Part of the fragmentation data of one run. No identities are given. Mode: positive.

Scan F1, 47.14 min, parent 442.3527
m/z;Height
56.996;7
59.033;18
59.955;14
74.062;8
88.097;100
99.036;64
99.912;19
117.094;8
181.013;9
353.215;22
356.741;13
372.746;17
382.426;11
384.704;8

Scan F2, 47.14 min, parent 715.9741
m/z;Height
356.924;39
384.722;97
399.771;42
400.687;25
426.783;91
441.815;45
468.868;58
483.739;36
510.896;100
514.897;41
542.892;41
578.948;69
591.951;24
606.060;62

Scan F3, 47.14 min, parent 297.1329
m/z;Height
54.959;33
56.998;19
69.056;10
70.992;9
73.020;27
81.115;18
91.044;25
97.035;10
121.065;8
224.945;37
226.032;16
227.000;100
281.056;11
283.035;16

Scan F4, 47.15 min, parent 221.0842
m/z;Height
57.060;7
73.007;29
74.995;12
89.027;4
91.031;21
92.033;6
93.009;14
109.081;4
135.131;5
148.979;100
176.987;5
205.145;6
209.003;8

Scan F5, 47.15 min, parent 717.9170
m/z;Height
184.110;78
384.851;35
386.798;39
387.369;41
401.788;34
485.878;58
486.960;38
496.834;55
513.899;83
524.706;94
545.919;34
552.984;54
553.855;35
608.896;100

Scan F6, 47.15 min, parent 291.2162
m/z;Height
56.994;66
58.995;18
104.984;37
107.115;16
121.063;100
122.943;27
133.065;19
147.043;13
161.133;25
175.162;14
178.998;20
197.048;51
249.120;15
273.091;23

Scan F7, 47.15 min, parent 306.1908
m/z;Height
55.007;7
70.018;4
72.976;6
88.063;30
99.037;100
110.884;5
113.100;4
278.296;5
288.188;6

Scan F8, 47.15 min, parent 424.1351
m/z;Height
56.979;6
88.035;5
89.025;6
99.060;100
102.140;6
351.908;9
353.776;28
355.338;4
381.984;9

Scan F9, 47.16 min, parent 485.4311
m/z;Height
58.923;100
88.038;7
102.098;43
184.085;4
202.013;12
357.856;5
358.256;5
373.910;8

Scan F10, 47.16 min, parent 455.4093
m/z;Height
71.038;17
88.099;7
121.139;9
148.944;9
167.101;12
185.156;7
231.150;100
355.891;8
357.356;8
357.774;13
358.171;8
371.864;8
385.835;7
437.332;7

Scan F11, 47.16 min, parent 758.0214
m/z;Height
73.031;10
148.950;12
166.967;8
184.083;100
221.086;8
225.009;11
239.024;12
280.981;10
299.015;72
355.072;18
358.952;32
415.072;27
429.182;18
503.123;12

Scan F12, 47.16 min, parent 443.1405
m/z;Height
56.989;6
71.083;12
121.140;5
139.133;12
185.112;25
203.118;100

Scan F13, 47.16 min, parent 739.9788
m/z;Height
184.035;100
185.053;14
350.066;4
396.855;5
427.841;5
506.709;4
507.713;7
542.312;6
587.858;10
611.133;4
616.909;4
661.974;6

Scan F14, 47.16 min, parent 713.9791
m/z;Height
299.041;36
381.882;23
394.021;25
423.965;59
439.019;26
465.868;66
507.966;100
512.706;22
519.276;27
539.906;76
560.994;26
575.887;77
589.019;89
666.973;21

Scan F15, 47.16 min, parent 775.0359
m/z;Height
314.090;32
315.198;100
383.786;48
425.765;69
440.701;22
467.882;66
482.834;36
509.908;88
513.775;43
541.848;73
577.905;31
590.841;39
605.140;38
714.933;44

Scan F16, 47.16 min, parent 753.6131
m/z;Height
184.038;100
184.952;32
186.014;12
570.585;5

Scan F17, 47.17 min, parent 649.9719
m/z;Height
71.005;17
257.249;18
396.863;25
397.906;20
414.754;21
423.702;29
438.976;22
465.964;36
480.742;29
507.940;92
522.888;47
550.014;100
550.411;25
582.030;26

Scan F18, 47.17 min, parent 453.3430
m/z;Height
71.040;6
95.051;13
102.096;29
209.217;9
209.989;13
229.247;7
281.188;6
336.188;17
357.142;6
370.230;6
411.290;12
417.464;11
434.894;6
435.442;100

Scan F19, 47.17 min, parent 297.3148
m/z;Height
54.924;15
56.995;28
69.011;15
73.032;24
81.002;15
82.977;11
90.999;25
93.092;10
97.079;11
225.039;32
225.943;16
227.070;100
228.964;10
282.958;21

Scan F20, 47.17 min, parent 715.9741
m/z;Height
384.740;25
385.820;36
399.717;31
427.729;61
468.771;25
469.769;40
510.740;28
511.953;100
515.823;35
522.761;21
543.875;26
579.935;51
592.981;26
607.002;40

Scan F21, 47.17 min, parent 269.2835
m/z;Height
54.892;39
56.990;12
69.030;8
71.054;6
81.082;6
85.006;5
95.040;5
99.006;100
111.084;6
211.167;4
213.091;9

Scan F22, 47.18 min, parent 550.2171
m/z;Height
221.142;4
222.086;6
239.078;7
240.070;8
241.127;8
356.793;40
372.076;4
384.667;100
426.870;66
468.866;42
510.886;15

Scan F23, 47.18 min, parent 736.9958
m/z;Height
74.109;21
88.101;48
102.035;100
103.126;23
384.949;25
399.820;25
426.739;50
468.788;41
510.885;54
525.629;30
552.848;68
553.250;26
620.058;39
658.971;29

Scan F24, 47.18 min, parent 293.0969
m/z;Height
56.962;12
58.969;9
69.024;7
101.068;100
123.033;79
133.084;4
148.999;25
177.139;6
195.173;5
197.089;11
205.102;5
233.229;8
237.126;7
275.134;9

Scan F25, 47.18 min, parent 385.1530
m/z;Height
149.004;27
150.889;16
167.012;25
169.000;12
221.036;26
223.068;41
224.971;73
226.076;42
226.977;100
239.016;19
241.051;41
296.973;24
301.120;29
358.687;45

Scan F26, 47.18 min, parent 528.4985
m/z;Height
102.114;100
103.136;32
104.105;22
183.934;29

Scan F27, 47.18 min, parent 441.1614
m/z;Height
99.025;100
352.087;30
370.834;9
381.349;5
398.718;4

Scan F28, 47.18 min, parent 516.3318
m/z;Height
85.067;11
89.063;9
102.083;100
119.073;18
327.325;10
355.301;21

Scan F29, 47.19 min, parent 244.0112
m/z;Height
54.906;66
57.991;5
72.991;23
83.022;100
159.973;9

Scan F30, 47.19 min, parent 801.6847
m/z;Height
86.103;4
184.079;100
184.923;12
619.389;6

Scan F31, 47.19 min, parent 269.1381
m/z;Height
54.928;54
55.973;9
56.957;32
69.087;8
71.068;24
84.928;11
99.093;100
100.070;69
106.987;7
158.129;38
167.974;10
178.224;8
186.059;6
228.137;8

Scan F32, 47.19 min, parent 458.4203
m/z;Height
73.987;14
88.017;100
101.937;11
153.070;31
181.015;20
199.126;20
203.007;29
308.241;43
315.119;14
358.717;14
359.146;10
387.115;10
402.292;18
405.179;9

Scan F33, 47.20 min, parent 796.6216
m/z;Height
102.062;5
183.983;100
523.528;13
551.653;7

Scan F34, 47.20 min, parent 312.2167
m/z;Height
57.060;69
73.027;21
91.036;22
97.077;13
149.093;18
165.135;26
221.095;44
222.077;79
224.966;21
225.955;31
239.132;34
240.031;100
249.157;53
267.278;34

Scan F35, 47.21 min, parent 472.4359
m/z;Height
74.017;17
88.095;85
102.072;100
166.935;13
202.146;16
231.056;14
251.235;10
296.964;8
356.939;25
384.814;20
388.880;21
398.472;10
430.043;8
472.436;38

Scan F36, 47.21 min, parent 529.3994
m/z;Height
102.104;100
104.100;32
184.099;52
511.374;9
529.398;48

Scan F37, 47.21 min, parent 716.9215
m/z;Height
385.784;47
426.707;27
427.887;45
442.699;28
468.724;29
469.942;44
494.794;23
510.875;30
511.868;100
515.852;42
543.892;26
565.878;35
579.988;46
607.000;48

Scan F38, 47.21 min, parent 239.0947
m/z;Height
44.949;18
56.981;20
73.025;27
80.991;16
91.033;28
92.017;19
97.047;15
103.109;22
124.889;13
158.076;20
184.115;27
212.041;14
222.085;100
223.186;13

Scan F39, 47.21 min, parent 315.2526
m/z;Height
54.952;25
56.965;100
70.987;34
97.047;26
102.082;40
121.107;27
123.042;23
139.104;48
140.032;55
150.030;27
203.171;26
204.105;71
215.941;50
298.159;29

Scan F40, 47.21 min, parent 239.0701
m/z;Height
56.892;20
68.975;9
72.949;47
81.010;10
88.993;22
91.053;57
95.014;15
97.128;10
104.959;19
109.082;11
121.059;8
123.049;9
133.113;14
221.093;100

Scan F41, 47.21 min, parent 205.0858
m/z;Height
95.020;20
114.918;59
122.992;32
132.918;42
146.098;31
148.007;21
148.945;25
149.936;100
160.013;38
162.133;30
163.993;21
165.205;22
178.021;56
187.939;24

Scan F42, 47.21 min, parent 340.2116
m/z;Height
57.008;100
83.050;33
100.124;38
111.094;20
136.978;19
165.126;22
182.095;37
193.097;44
210.214;29
212.982;25
227.169;37
249.180;22
266.939;20
277.260;20

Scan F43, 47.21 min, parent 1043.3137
m/z;Height
356.854;56
383.683;17
384.857;71
399.745;20
400.828;25
426.927;45
468.905;68
509.745;15
510.697;23
510.999;38
526.078;53
552.048;32
552.919;100
584.884;21

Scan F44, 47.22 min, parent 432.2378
m/z;Height
74.025;5
88.090;7
91.001;6
99.007;6
102.019;6
119.064;100
132.954;8
135.173;34
281.194;8
361.112;10
362.016;5

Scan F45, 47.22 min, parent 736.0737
m/z;Height
74.034;23
102.034;100
103.068;6
338.710;6
383.876;7
426.937;6
442.375;6
467.801;14
509.661;6
509.986;16
510.795;8
551.805;24
621.072;6
657.903;6

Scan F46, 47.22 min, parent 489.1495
m/z;Height
74.068;47
75.055;18
104.937;100
122.941;83
240.933;29
327.233;22
376.696;19
393.172;24
401.019;30
410.854;33
411.165;57
415.331;22
418.808;17
419.270;65

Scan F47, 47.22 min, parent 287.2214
m/z;Height
54.895;22
56.947;45
62.953;18
69.018;76
83.077;22
85.030;18
95.073;27
99.025;100
111.110;82
121.094;21
124.967;28
147.110;28
161.159;31
174.987;27

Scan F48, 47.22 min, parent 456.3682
m/z;Height
56.901;33
74.052;100
85.085;50
88.105;56
96.967;19
101.057;15
152.833;14
231.222;26
232.061;23
306.240;20
356.838;20
358.736;26
359.053;22
377.309;17

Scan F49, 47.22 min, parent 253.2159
m/z;Height
56.989;69
69.041;22
83.053;19
94.978;24
96.961;22
98.983;100
105.022;14
109.096;18
123.032;33
137.061;22
140.945;56
179.050;38
196.966;41
211.118;18

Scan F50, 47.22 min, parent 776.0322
m/z;Height
356.709;21
384.757;52
426.857;75
441.787;29
468.786;65
483.834;39
510.954;100
514.864;53
542.943;66
552.976;37
564.722;21
578.901;47
606.004;60
715.975;45

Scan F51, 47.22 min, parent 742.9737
m/z;Height
183.979;33
426.488;31
453.750;41
454.086;29
467.765;18
468.169;19
468.867;36
496.045;36
510.923;100
537.974;97
619.012;18
619.880;83
620.728;17
700.881;25

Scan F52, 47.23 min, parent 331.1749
m/z;Height
54.943;10
56.977;16
69.033;8
71.063;10
73.030;8
81.012;13
85.034;9
90.991;10
95.104;10
98.968;100
149.087;9
176.937;17
271.142;11
313.249;14

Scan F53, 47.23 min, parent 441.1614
m/z;Height
57.006;8
60.023;8
88.062;100
99.038;48
99.934;16
102.076;71
117.092;11
159.113;8
174.989;12
353.087;10
358.172;18
371.986;31
382.376;10
400.043;9

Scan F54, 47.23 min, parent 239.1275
m/z;Height
44.950;26
56.998;26
69.083;9
73.015;55
81.072;13
89.067;27
91.045;52
95.099;9
102.062;32
105.066;23
109.084;11
165.077;11
193.041;8
221.114;100

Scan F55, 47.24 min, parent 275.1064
m/z;Height
81.099;12
89.029;16
95.081;24
105.040;100
107.122;18
123.065;20
133.034;12
135.023;15
149.024;13
196.960;39
201.256;13
215.115;10
247.236;10
257.062;36

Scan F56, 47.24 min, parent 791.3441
m/z;Height
102.131;38
142.025;19
183.947;100
280.965;9
283.303;13
314.256;50
315.390;56
383.727;10
581.119;14
623.928;7
651.467;15
671.657;8
733.581;7
749.020;8

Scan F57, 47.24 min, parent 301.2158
m/z;Height
57.054;65
81.048;33
95.017;32
99.049;32
109.150;35
111.104;33
113.093;50
125.119;29
173.172;54
211.014;58
217.187;44
254.982;100
273.078;42
282.981;68

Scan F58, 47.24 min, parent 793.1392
m/z;Height
184.137;84
316.260;60
381.238;52
425.850;45
432.753;46
452.937;45
508.224;72
527.693;49
549.974;100
569.071;56
605.610;79
613.207;58
682.897;42
711.624;57

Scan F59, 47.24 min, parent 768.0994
m/z;Height
88.020;36
184.008;84
298.288;20
341.353;22
395.211;19
504.378;24
510.961;21
552.833;100
553.282;40
567.437;20
584.866;71
588.751;19
606.965;28
627.616;26

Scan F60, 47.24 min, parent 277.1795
m/z;Height
56.930;100
137.164;22
148.058;39
157.955;65
159.962;57
193.990;30
203.157;35
205.233;61
217.884;24
220.184;22
221.122;22
232.211;37
236.034;63
250.083;32

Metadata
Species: Homo sapiens
Mass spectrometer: Orbitrap Eclipse
Preparation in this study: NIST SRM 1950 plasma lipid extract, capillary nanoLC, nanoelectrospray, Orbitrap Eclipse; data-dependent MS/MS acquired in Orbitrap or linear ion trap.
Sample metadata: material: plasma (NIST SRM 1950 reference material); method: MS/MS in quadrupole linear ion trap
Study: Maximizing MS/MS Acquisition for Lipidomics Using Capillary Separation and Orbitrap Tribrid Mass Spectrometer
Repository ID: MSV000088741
